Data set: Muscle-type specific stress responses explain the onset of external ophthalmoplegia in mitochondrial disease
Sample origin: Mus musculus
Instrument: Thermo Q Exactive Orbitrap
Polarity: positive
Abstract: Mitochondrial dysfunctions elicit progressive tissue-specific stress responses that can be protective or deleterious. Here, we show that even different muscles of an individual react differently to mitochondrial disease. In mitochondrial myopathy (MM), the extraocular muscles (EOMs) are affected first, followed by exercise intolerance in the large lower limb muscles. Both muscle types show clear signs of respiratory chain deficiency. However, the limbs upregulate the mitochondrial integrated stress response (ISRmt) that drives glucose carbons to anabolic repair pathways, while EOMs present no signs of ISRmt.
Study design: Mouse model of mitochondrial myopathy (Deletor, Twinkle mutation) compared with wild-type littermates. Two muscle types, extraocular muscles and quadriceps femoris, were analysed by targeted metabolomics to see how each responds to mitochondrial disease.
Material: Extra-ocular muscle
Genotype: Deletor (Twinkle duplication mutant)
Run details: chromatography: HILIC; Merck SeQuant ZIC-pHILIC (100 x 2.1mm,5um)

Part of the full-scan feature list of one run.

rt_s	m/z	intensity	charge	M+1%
589	133.061	5.1e5	-	-
589	70.065	3.1e5	-	-
589	174.149	1.9e5	-	-
589	359.204	1.1e5	-	-
589	60.057	9.9e4	-	-
589	211.133	9.2e4	-	-
590	136.062	4.1e5	-	-
590	240.142	1.9e5	-	-
590	286.140	1.2e5	-	-
590	186.113	9.9e4	-	-
590	72.044	8.8e4	-	-
590	124.041	8.3e4	-	-
591	201.016	9.1e5	-	-
591	164.067	2.8e5	-	-
591	332.076	2.0e5	-	-
591	322.107	1.6e5	-	-
591	338.342	1.4e5	-	-
591	76.039	8.9e4	-	-
591	62.060	8.0e4	-	-
593	137.046	1.2e6	1	6
593	113.107	6.1e5	-	-
593	86.060	5.7e5	-	-
593	315.158	5.4e5	-	-
593	666.132	4.9e5	1	30
593	382.107	2.9e5	-	-
593	193.134	2.2e5	-	-
593	220.064	1.6e5	-	-
593	202.107	1.4e5	-	-
593	534.204	1.4e5	-	-
593	378.133	1.3e5	-	-
593	476.198	1.2e5	-	-
593	59.049	1.1e5	-	-
593	84.081	8.7e4	-	-
594	431.141	1.3e6	1	16
594	88.076	8.5e5	-	-
594	162.107	6.1e5	-	-
594	100.076	5.1e5	-	-
594	212.106	2.5e5	-	-
594	350.121	1.9e5	-	-
594	183.102	1.8e5	-	-
